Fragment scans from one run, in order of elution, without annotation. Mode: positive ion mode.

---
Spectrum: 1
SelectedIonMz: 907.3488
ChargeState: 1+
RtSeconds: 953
mz_values: [83.0478, 95.0864, 111.0780, 143.1162, 194.1541, 205.1572, 239.1246, 275.1393, 280.1352, 312.3267, 318.3725, 410.2940, 415.1378, 434.1551, 439.2819, 475.3011, 485.1847, 515.1961, 515.5681, 515.6785, 516.1951, 517.2027, 517.3134, 631.4133, 652.5412, 772.3857, 800.1458, 844.5767, 892.5263, 895.7848, 907.3465]
intensity_values: [111, 33, 41, 61, 41, 20, 57, 20, 23, 100, 6, 10, 24, 52, 7, 15, 20, 239, 10, 9, 47, 13, 29, 17, 20, 12, 25, 27, 44, 10, 999]

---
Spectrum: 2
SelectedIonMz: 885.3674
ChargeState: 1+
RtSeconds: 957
mz_values: [119.0864, 195.0963, 337.0282, 531.1329, 559.2211, 562.2506, 649.2089, 651.2985, 673.5412, 690.2649, 741.6223, 767.2858, 768.2913, 769.2960, 807.3196, 808.3066, 809.3232, 868.5070, 875.1173, 885.3636]
intensity_values: [79, 29, 25, 10, 12, 32, 9, 12, 7, 9, 6, 86, 31, 12, 27, 55, 10, 10, 25, 999]

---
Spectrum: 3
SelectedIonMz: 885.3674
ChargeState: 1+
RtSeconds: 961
mz_values: [309.2751, 331.2806, 337.2650, 385.1762, 495.1255, 601.2646, 601.3285, 621.3480, 649.2072, 736.9995, 767.2911, 768.2946, 796.5127, 806.1777, 807.3171, 808.3152, 851.4732, 867.5853, 869.6133, 870.5631, 885.3633]
intensity_values: [27, 59, 43, 29, 14, 8, 14, 47, 33, 94, 100, 116, 55, 28, 67, 28, 11, 29, 42, 11, 999]

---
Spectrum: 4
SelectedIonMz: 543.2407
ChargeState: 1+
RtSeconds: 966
mz_values: [103.0719, 173.0920, 197.1193, 212.1963, 250.1040, 251.0765, 255.1118, 309.1083, 364.0371, 375.2823, 395.7620, 415.1799, 447.1900, 483.3804, 497.2310, 513.3218, 543.2419]
intensity_values: [33, 17, 16, 24, 50, 26, 48, 78, 24, 36, 45, 180, 20, 26, 17, 24, 999]

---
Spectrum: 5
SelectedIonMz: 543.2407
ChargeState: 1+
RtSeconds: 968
mz_values: [60.0513, 193.0521, 261.2543, 286.1403, 291.1853, 295.2644, 349.1114, 403.2221, 453.2999, 456.2823, 543.2418]
intensity_values: [86, 10, 48, 17, 40, 28, 127, 48, 50, 24, 999]

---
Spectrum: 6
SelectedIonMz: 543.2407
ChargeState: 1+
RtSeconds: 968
mz_values: [55.0541, 70.0638, 81.0675, 110.0209, 123.0525, 155.0785, 162.1360, 187.1443, 208.1010, 209.1042, 228.1353, 277.1115, 291.1302, 361.2708, 417.1976, 432.1588, 483.2054, 485.3848]
intensity_values: [542, 182, 999, 95, 200, 175, 182, 159, 191, 130, 216, 306, 44, 114, 172, 145, 225, 150]

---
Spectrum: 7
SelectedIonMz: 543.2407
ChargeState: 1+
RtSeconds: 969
mz_values: [318.9896, 354.2119, 397.1745, 500.2371, 543.2403]
intensity_values: [65, 44, 45, 54, 999]

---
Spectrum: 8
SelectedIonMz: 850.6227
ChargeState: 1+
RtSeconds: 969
mz_values: [199.1317, 309.2781, 337.2707, 422.8622, 466.8162, 507.2707, 541.3969, 567.3700, 574.2664, 711.3970, 850.6265]
intensity_values: [366, 999, 147, 133, 91, 237, 44, 23, 163, 113, 878]

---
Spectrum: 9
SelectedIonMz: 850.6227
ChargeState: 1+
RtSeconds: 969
mz_values: [84.0802, 125.1279, 171.0714, 195.1532, 199.1318, 201.1355, 221.1872, 309.2767, 310.2893, 321.2403, 340.2782, 407.1639, 479.7283, 533.1613, 534.2841, 619.4264, 647.6239, 678.4828, 712.4153]
intensity_values: [214, 59, 110, 50, 701, 56, 62, 999, 49, 57, 110, 111, 25, 111, 61, 75, 36, 90, 37]

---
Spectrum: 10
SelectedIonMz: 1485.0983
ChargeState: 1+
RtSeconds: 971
mz_values: [194.1507, 244.8817, 355.0636, 492.3007, 564.3607, 631.3970, 632.4052, 632.4582, 723.6213, 861.5576, 875.5795, 942.6244, 963.6381, 963.6826, 1046.6813, 1120.6611, 1402.8854, 1420.2164, 1430.9644, 1485.0905]
intensity_values: [442, 223, 131, 361, 104, 241, 44, 78, 60, 62, 279, 48, 82, 37, 55, 92, 145, 172, 48, 999]

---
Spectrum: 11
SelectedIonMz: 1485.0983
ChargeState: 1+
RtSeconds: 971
mz_values: [222.1477, 223.8153, 440.4229, 492.2995, 552.2976, 564.3623, 565.3583, 577.3915, 597.7108, 615.6696, 631.4020, 632.4163, 633.4024, 649.4156, 723.6082, 762.5039, 763.1835, 763.4963, 764.5156, 768.6334, 855.5984, 875.5815, 876.5858, 877.5836, 888.5748, 960.6312, 961.6392, 962.6283, 964.5565, 999.3797, 1046.6812, 1050.8226, 1106.8143, 1413.0880, 1480.0935, 1485.1016]
intensity_values: [563, 57, 73, 182, 59, 82, 327, 283, 114, 170, 914, 617, 102, 422, 249, 334, 169, 187, 57, 75, 67, 259, 635, 192, 137, 751, 322, 56, 62, 107, 276, 95, 78, 87, 114, 999]

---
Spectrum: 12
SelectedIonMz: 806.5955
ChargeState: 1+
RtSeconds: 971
mz_values: [59.0494, 199.1324, 243.1555, 309.2776, 310.2774, 338.2741, 349.2524, 349.7212, 404.2137, 541.3400, 541.3882, 543.3984, 598.4262, 613.4905, 666.4537, 778.5471, 789.5090, 789.5645, 802.0068, 806.5972]
intensity_values: [275, 540, 24, 194, 115, 69, 26, 26, 78, 18, 206, 38, 27, 34, 39, 75, 98, 34, 107, 999]

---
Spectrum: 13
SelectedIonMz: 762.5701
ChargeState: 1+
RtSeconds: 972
mz_values: [199.1309, 199.1935, 200.1324, 200.1642, 309.2772, 310.2790, 337.3031, 354.3087, 402.3659, 418.2791, 485.3806, 503.2767, 509.3818, 510.2479, 521.6775, 536.2953, 557.3835, 578.3643, 607.2928, 620.4036, 638.4061, 675.4647, 680.4489, 744.6553, 745.3832, 746.5394, 746.5963, 747.5464, 762.5718]
intensity_values: [688, 25, 244, 158, 999, 254, 42, 25, 75, 57, 63, 73, 41, 42, 53, 117, 72, 32, 102, 33, 41, 33, 50, 84, 80, 66, 49, 112, 425]

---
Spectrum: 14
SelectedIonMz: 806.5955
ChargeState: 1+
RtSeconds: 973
mz_values: [117.0890, 177.1080, 199.1312, 200.1362, 234.1794, 305.2433, 309.2762, 310.2833, 345.2623, 392.1003, 406.3756, 425.7875, 427.3251, 450.8435, 454.2433, 527.3679, 541.3854, 573.6868, 581.3106, 605.5456, 678.4278, 693.3560, 761.3579, 806.5962]
intensity_values: [119, 132, 999, 86, 120, 133, 826, 99, 207, 56, 93, 97, 72, 58, 52, 54, 81, 86, 28, 135, 102, 71, 117, 901]

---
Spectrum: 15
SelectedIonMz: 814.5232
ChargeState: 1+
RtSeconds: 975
mz_values: [91.0563, 346.1731, 408.2691, 425.2981, 434.2283, 437.3395, 450.2232, 451.3226, 466.3681, 486.1736, 490.2258, 546.6537, 606.3694, 632.4320, 648.4066, 658.4016, 679.3702, 681.4202, 734.5109, 748.5438, 748.7249, 777.2239, 778.4917, 779.5664, 797.5269, 798.5263, 799.5754, 809.6990, 811.5392, 814.5261]
intensity_values: [19, 224, 22, 22, 117, 101, 51, 22, 103, 66, 67, 27, 43, 51, 23, 64, 73, 73, 54, 36, 50, 31, 36, 15, 19, 170, 53, 6, 96, 999]

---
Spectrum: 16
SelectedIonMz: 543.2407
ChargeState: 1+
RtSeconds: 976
mz_values: [101.0981, 133.0835, 177.1098, 183.1398, 211.1332, 259.2466, 277.2464, 344.1538, 345.2774, 348.2790, 349.1092, 353.2381, 365.1737, 396.1848, 415.1939, 481.2060, 486.2196, 486.8611, 498.2160, 500.3510, 510.4677, 526.2943, 543.2410]
intensity_values: [10, 61, 14, 13, 17, 27, 41, 23, 8, 35, 34, 16, 46, 8, 19, 44, 14, 8, 32, 21, 29, 39, 999]

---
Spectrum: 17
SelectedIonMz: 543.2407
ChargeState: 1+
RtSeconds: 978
mz_values: [59.0490, 118.0944, 158.1230, 209.0858, 227.1762, 230.0865, 276.2303, 277.0943, 365.1657, 396.2019, 417.1994, 459.3457, 526.2043, 528.4776, 543.2403]
intensity_values: [127, 92, 69, 49, 19, 21, 28, 19, 46, 44, 19, 15, 29, 11, 999]

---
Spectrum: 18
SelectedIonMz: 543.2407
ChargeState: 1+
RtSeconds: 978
mz_values: [86.0601, 119.0828, 121.0375, 123.0519, 126.0508, 151.0471, 152.0297, 189.0993, 200.1355, 207.1080, 222.0591, 238.0886, 242.1123, 254.1079, 265.1039, 276.2634, 278.1074, 312.1162, 330.1269, 332.0836, 349.1030, 397.1678, 398.2053, 399.1858, 400.1915, 415.1830, 416.1998, 417.1950, 498.2162, 499.2304, 500.2422, 501.2297, 512.4246, 525.2314, 528.2144, 529.2384]
intensity_values: [143, 651, 112, 341, 150, 132, 131, 196, 189, 139, 176, 237, 107, 65, 67, 75, 133, 121, 132, 138, 100, 348, 226, 110, 65, 696, 188, 999, 133, 67, 253, 85, 103, 64, 135, 170]

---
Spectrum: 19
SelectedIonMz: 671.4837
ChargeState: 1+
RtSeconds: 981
mz_values: [109.1018, 118.0743, 132.0948, 287.2353, 295.1509, 296.3283, 299.1650, 307.2576, 309.2753, 309.3169, 310.2833, 360.2946, 375.2487, 381.2217, 391.3575, 451.3141, 545.3891, 616.3683, 656.5146, 669.3452, 671.4838]
intensity_values: [41, 17, 70, 20, 30, 15, 56, 20, 133, 8, 56, 90, 87, 85, 17, 80, 75, 96, 22, 40, 999]

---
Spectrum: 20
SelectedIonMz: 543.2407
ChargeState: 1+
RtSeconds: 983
mz_values: [59.0480, 109.1053, 115.0730, 276.2676, 395.3622, 397.1740, 415.1689, 417.1861, 447.2114, 465.3465, 510.4686, 526.4227, 528.2272, 528.4714, 543.2413]
intensity_values: [74, 10, 91, 55, 59, 28, 75, 45, 51, 14, 24, 10, 75, 44, 999]

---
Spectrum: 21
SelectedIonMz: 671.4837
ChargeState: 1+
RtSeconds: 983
mz_values: [183.1038, 199.1352, 246.1460, 255.2060, 301.2053, 309.2809, 359.1993, 375.2476, 387.2098, 400.0882, 440.2003, 547.3930, 563.2798, 626.2343, 645.3167, 657.4781, 671.4837]
intensity_values: [22, 148, 97, 25, 38, 196, 123, 31, 24, 28, 34, 93, 40, 94, 19, 64, 999]

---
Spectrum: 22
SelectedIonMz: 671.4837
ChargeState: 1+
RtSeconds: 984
mz_values: [131.0842, 159.0985, 199.1313, 273.1878, 289.2525, 301.2119, 309.2742, 390.1803, 391.3301, 392.2516, 401.2429, 467.3344, 563.2727, 589.3821, 609.3997, 610.4296, 627.4520, 671.4834]
intensity_values: [32, 56, 36, 20, 19, 88, 151, 45, 45, 45, 13, 32, 32, 15, 23, 26, 38, 999]

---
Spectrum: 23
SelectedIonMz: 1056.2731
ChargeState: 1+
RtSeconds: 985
mz_values: [73.0463, 74.0443, 147.0660, 176.0066, 199.1346, 207.0292, 208.0342, 221.0840, 223.0627, 266.9978, 267.9982, 269.0025, 281.0495, 282.0483, 283.0455, 326.9818, 341.0186, 342.0169, 343.0143, 355.0681, 356.0702, 357.0749, 358.0617, 363.1292, 400.9850, 455.3479, 477.7969, 527.2089, 543.2385, 555.2271, 690.5021, 1040.9778, 1044.6006]
intensity_values: [999, 152, 102, 151, 25, 141, 29, 110, 82, 635, 32, 37, 305, 93, 86, 25, 619, 280, 135, 421, 55, 81, 21, 50, 52, 123, 29, 121, 27, 105, 74, 34, 33]

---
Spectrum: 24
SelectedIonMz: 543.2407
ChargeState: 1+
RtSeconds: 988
mz_values: [97.0620, 130.0671, 233.1550, 233.1896, 261.1161, 276.2684, 277.1148, 291.2246, 310.7378, 356.2489, 383.2739, 395.4388, 457.0784, 472.7752, 487.1697, 507.3619, 513.4714, 515.1221, 527.2129, 543.2412]
intensity_values: [114, 59, 44, 35, 19, 62, 10, 50, 17, 14, 24, 10, 87, 86, 81, 52, 17, 40, 154, 999]

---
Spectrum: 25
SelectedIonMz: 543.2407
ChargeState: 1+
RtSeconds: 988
mz_values: [59.0479, 69.0682, 74.0938, 77.0051, 93.0685, 106.0609, 109.0260, 119.0907, 123.1189, 149.1328, 158.1093, 175.0852, 181.0842, 203.8014, 203.9495, 242.1110, 256.1172, 376.4412, 415.1859, 415.2169, 417.1931]
intensity_values: [289, 420, 392, 943, 999, 388, 305, 74, 203, 91, 48, 143, 283, 79, 195, 445, 195, 165, 252, 35, 621]

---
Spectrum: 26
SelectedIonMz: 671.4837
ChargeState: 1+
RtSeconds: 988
mz_values: [133.0848, 161.0549, 199.1307, 245.1979, 279.1007, 305.1478, 309.2787, 321.2410, 352.8921, 375.2498, 391.2414, 399.2835, 409.2034, 411.0825, 616.2905, 637.4600, 638.4675, 639.3635, 639.4777, 656.4725, 657.3430, 658.4968, 671.4841]
intensity_values: [15, 31, 105, 67, 17, 74, 174, 45, 37, 58, 58, 39, 21, 23, 13, 74, 11, 34, 19, 64, 18, 21, 999]

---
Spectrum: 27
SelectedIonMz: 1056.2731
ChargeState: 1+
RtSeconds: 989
mz_values: [73.0443, 223.0934, 280.8685, 281.0487, 297.0771, 298.0849, 355.0686, 356.0678, 371.0984, 372.1024, 374.1058, 429.0956, 430.0945, 431.0903, 432.0866, 445.1180, 445.8495, 446.1182, 446.8893, 447.1185, 448.1169, 503.1055, 505.0728, 519.1359, 521.1224, 544.2438, 569.2502, 587.3384, 871.7155, 889.5864, 993.6379, 1047.6938, 1056.2672]
intensity_values: [32, 45, 36, 146, 132, 62, 306, 166, 999, 447, 24, 40, 72, 45, 45, 416, 30, 81, 24, 163, 32, 89, 70, 278, 37, 44, 31, 56, 100, 42, 38, 25, 202]

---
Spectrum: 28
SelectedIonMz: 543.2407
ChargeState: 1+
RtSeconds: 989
mz_values: [127.1456, 175.1349, 207.0972, 211.1130, 336.8057, 407.3077, 415.1866, 420.1012, 451.3078, 498.3737, 501.2300, 510.4677, 518.0961, 525.4196, 526.2114, 527.4471, 543.2408]
intensity_values: [14, 24, 12, 14, 43, 29, 64, 17, 26, 38, 32, 20, 35, 47, 35, 17, 999]

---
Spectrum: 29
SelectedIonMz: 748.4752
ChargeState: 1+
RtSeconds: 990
mz_values: [113.0606, 151.1443, 188.1056, 188.8256, 244.1656, 269.1509, 292.1675, 309.2202, 332.1597, 334.1698, 338.1714, 347.2165, 351.1712, 375.1768, 382.2709, 387.2170, 407.2432, 414.2025, 415.2043, 432.2167, 433.2214, 436.8890, 450.2232, 468.2357, 469.2370, 470.2346, 554.3016, 612.3972, 631.4153, 666.4360, 681.8552, 705.4969, 706.4926, 713.4589, 730.4633, 733.4659]
intensity_values: [382, 290, 264, 253, 797, 272, 381, 320, 119, 738, 383, 491, 437, 243, 222, 263, 312, 242, 453, 199, 127, 179, 120, 175, 242, 317, 330, 215, 255, 297, 336, 426, 336, 394, 999, 199]

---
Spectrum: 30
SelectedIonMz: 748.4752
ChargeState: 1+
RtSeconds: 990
mz_values: [81.0689, 89.0584, 94.0661, 95.0832, 107.0831, 118.0626, 120.0433, 121.0452, 134.1035, 169.1228, 189.0891, 212.1122, 227.1742, 257.1357, 272.1387, 274.1535, 292.1284, 297.3345, 299.2732, 302.1539, 307.1517, 308.2231, 311.2960, 351.1578, 378.2903, 382.2716, 386.2117, 386.2594, 388.2152, 404.2238, 412.1522, 419.2526, 631.4222, 685.4838, 697.4545, 705.4986]
intensity_values: [296, 391, 546, 571, 494, 330, 999, 162, 218, 362, 168, 286, 428, 157, 261, 233, 320, 288, 375, 496, 462, 238, 210, 191, 437, 656, 150, 162, 448, 425, 189, 196, 322, 266, 443, 230]

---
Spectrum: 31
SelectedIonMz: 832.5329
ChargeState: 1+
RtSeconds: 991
mz_values: [276.1386, 285.1765, 286.1109, 332.1658, 350.1752, 368.1998, 382.2677, 404.2149, 408.2411, 451.0716, 473.1995, 490.2874, 508.3576, 511.3646, 571.3923, 586.4244, 605.3586, 622.3786, 646.4395, 648.4371, 666.4468, 676.4601, 678.4553, 713.4565, 731.4561, 734.5187, 747.4321, 748.4796, 770.5560, 799.2413, 814.5266, 815.5221, 816.5196, 817.5195, 818.5340, 832.5215]
intensity_values: [310, 351, 211, 580, 207, 409, 357, 464, 219, 219, 295, 398, 318, 604, 342, 283, 210, 335, 398, 334, 206, 316, 312, 313, 557, 389, 302, 498, 424, 221, 711, 999, 451, 283, 445, 268]

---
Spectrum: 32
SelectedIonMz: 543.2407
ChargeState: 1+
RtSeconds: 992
mz_values: [81.0172, 83.0873, 123.0529, 138.0964, 184.8839, 188.1435, 189.1452, 195.0714, 209.0850, 221.0518, 254.1080, 279.1415, 284.2639, 307.0988, 311.1346, 317.2031, 321.1621, 334.0904, 350.1118, 355.1614, 362.1499, 398.2010, 415.1458, 415.1783, 416.1922, 417.1976, 418.1938, 488.3460, 498.2172, 498.8751, 499.2171, 500.2356, 503.2390, 527.2239, 528.4778, 543.2393]
intensity_values: [76, 403, 126, 181, 69, 288, 175, 187, 247, 143, 164, 74, 303, 360, 127, 366, 91, 115, 164, 286, 184, 282, 95, 576, 74, 999, 79, 153, 75, 107, 132, 163, 107, 83, 113, 462]

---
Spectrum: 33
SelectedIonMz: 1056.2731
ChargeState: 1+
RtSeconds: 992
mz_values: [223.0631, 281.0499, 299.0743, 341.0197, 355.0700, 356.0670, 357.0648, 358.0647, 371.0988, 372.0997, 372.9262, 373.0977, 374.0975, 415.0334, 416.0392, 429.0842, 445.1191, 446.1208, 447.1267, 462.9494, 503.0986, 504.1206, 509.7774, 519.1405, 520.1309, 521.1387, 523.1251, 543.2380, 713.3902, 743.1915, 807.3374, 818.0184, 949.6026, 974.6104, 1049.1786, 1056.2626]
intensity_values: [378, 229, 26, 171, 356, 299, 190, 140, 999, 397, 35, 422, 133, 117, 95, 500, 463, 414, 225, 34, 31, 36, 176, 348, 59, 69, 140, 95, 110, 82, 130, 164, 111, 87, 84, 170]

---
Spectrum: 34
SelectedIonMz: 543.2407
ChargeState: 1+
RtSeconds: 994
mz_values: [229.0603, 229.0811, 299.1413, 299.1830, 310.2772, 339.1777, 349.2719, 381.2628, 415.1947, 436.2137, 439.3332, 459.2790, 543.2410]
intensity_values: [55, 18, 42, 42, 32, 39, 17, 27, 35, 15, 14, 73, 999]

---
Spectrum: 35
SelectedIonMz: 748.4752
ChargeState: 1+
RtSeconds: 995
mz_values: [121.0644, 157.0994, 197.1006, 199.1298, 209.0931, 223.0728, 225.1262, 257.1867, 285.1850, 287.1626, 290.1589, 310.1732, 316.1687, 334.1770, 338.1718, 340.1684, 380.2538, 382.2705, 386.2117, 389.2361, 404.2140, 405.2219, 438.2938, 468.2318, 598.3922, 612.8776, 616.3607, 631.4106, 649.4474, 649.5314, 650.4492, 689.4564, 691.4360, 705.4976, 730.4721, 731.4605]
intensity_values: [505, 656, 277, 218, 241, 536, 457, 409, 304, 269, 195, 579, 315, 225, 574, 256, 221, 999, 284, 349, 281, 320, 219, 823, 258, 456, 223, 297, 579, 228, 193, 203, 241, 320, 270, 475]

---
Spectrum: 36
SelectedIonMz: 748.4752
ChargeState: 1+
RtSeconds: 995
mz_values: [102.0618, 110.0581, 120.0431, 121.0456, 127.0549, 136.0743, 153.0899, 162.0507, 174.1353, 215.1060, 216.9287, 220.1756, 222.1496, 224.1377, 245.2262, 257.1096, 261.1843, 266.1594, 268.8172, 288.1720, 290.1562, 292.1679, 296.3300, 304.1680, 306.1401, 310.3094, 332.1651, 382.2702, 383.2739, 384.2842, 386.2090, 404.2253, 453.2223, 565.3931, 606.4432, 705.5042]
intensity_values: [457, 274, 999, 593, 213, 177, 168, 218, 199, 349, 146, 145, 109, 192, 206, 131, 168, 237, 162, 195, 131, 288, 255, 121, 159, 354, 314, 401, 211, 210, 258, 151, 216, 173, 234, 155]

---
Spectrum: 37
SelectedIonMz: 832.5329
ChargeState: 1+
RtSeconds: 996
mz_values: [101.0563, 137.0774, 198.1017, 211.1091, 235.1429, 253.1566, 263.2378, 332.1605, 382.2808, 386.2256, 404.2138, 552.2828, 555.3083, 566.3190, 576.4277, 591.2737, 596.4117, 628.4146, 650.4565, 666.4517, 667.4583, 668.4728, 679.6967, 684.4688, 694.4344, 697.5649, 697.6340, 712.4619, 713.4542, 714.4681, 748.4682, 749.4769, 781.9861, 814.5296, 815.5293, 816.5376]
intensity_values: [565, 292, 124, 150, 252, 390, 91, 995, 174, 145, 643, 299, 151, 283, 582, 125, 313, 382, 636, 194, 75, 304, 285, 223, 209, 825, 107, 340, 296, 80, 156, 411, 140, 999, 736, 801]

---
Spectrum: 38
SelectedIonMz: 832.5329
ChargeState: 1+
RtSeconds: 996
mz_values: [69.0697, 89.0583, 101.0581, 106.0638, 120.0450, 148.1179, 182.0928, 199.1005, 211.1302, 215.1362, 221.0840, 247.1652, 267.1723, 282.0470, 308.1628, 315.1568, 316.1753, 334.1823, 341.2075, 358.2066, 364.2430, 382.2710, 383.2721, 384.2883, 385.2838, 387.2164, 388.1880, 442.2878, 450.3381, 454.2358, 478.2152, 485.2808, 488.3657, 538.3575, 576.4769, 814.5322]
intensity_values: [475, 200, 315, 352, 999, 726, 389, 239, 203, 150, 375, 276, 269, 193, 184, 540, 199, 219, 170, 313, 225, 268, 757, 145, 796, 221, 426, 163, 138, 331, 143, 186, 187, 194, 261, 140]

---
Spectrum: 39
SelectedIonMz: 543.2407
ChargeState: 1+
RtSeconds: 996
mz_values: [175.1304, 183.1385, 203.0872, 247.1291, 296.3285, 350.1232, 415.1791, 416.1812, 426.3271, 442.4048, 444.0593, 499.3338, 528.3978, 543.2406]
intensity_values: [85, 14, 19, 58, 20, 13, 43, 23, 31, 69, 54, 38, 28, 999]

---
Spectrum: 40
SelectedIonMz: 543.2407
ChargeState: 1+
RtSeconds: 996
mz_values: [81.0679, 83.0478, 123.0519, 161.1255, 164.1048, 193.0955, 219.1144, 221.0530, 222.1518, 224.0756, 239.1194, 243.0948, 284.2629, 286.1404, 289.8379, 312.1167, 323.1350, 331.1532, 332.0813, 362.1918, 397.1884, 398.1717, 398.2013, 399.1868, 399.3023, 415.1805, 416.1788, 417.2012, 419.1903, 439.1801, 497.2246, 498.2228, 499.2244, 500.2343, 501.2410, 543.2373]
intensity_values: [150, 158, 199, 62, 233, 59, 68, 133, 65, 176, 65, 153, 56, 238, 101, 371, 113, 185, 82, 159, 98, 162, 137, 99, 48, 999, 189, 184, 230, 78, 186, 300, 94, 277, 90, 68]

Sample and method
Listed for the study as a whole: Tolypocladium inflatum, Tolypocladium geodes, Tolypocladium cylindrosporum, Tolypocladium tundrense
Mass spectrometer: 6545 Q-TOF LC/MS
Preparation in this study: Fungal extracts were prefractionated and further separated by HPLC; fractions analysed on an Agilent 6545 Q-TOF LC/MS.
Data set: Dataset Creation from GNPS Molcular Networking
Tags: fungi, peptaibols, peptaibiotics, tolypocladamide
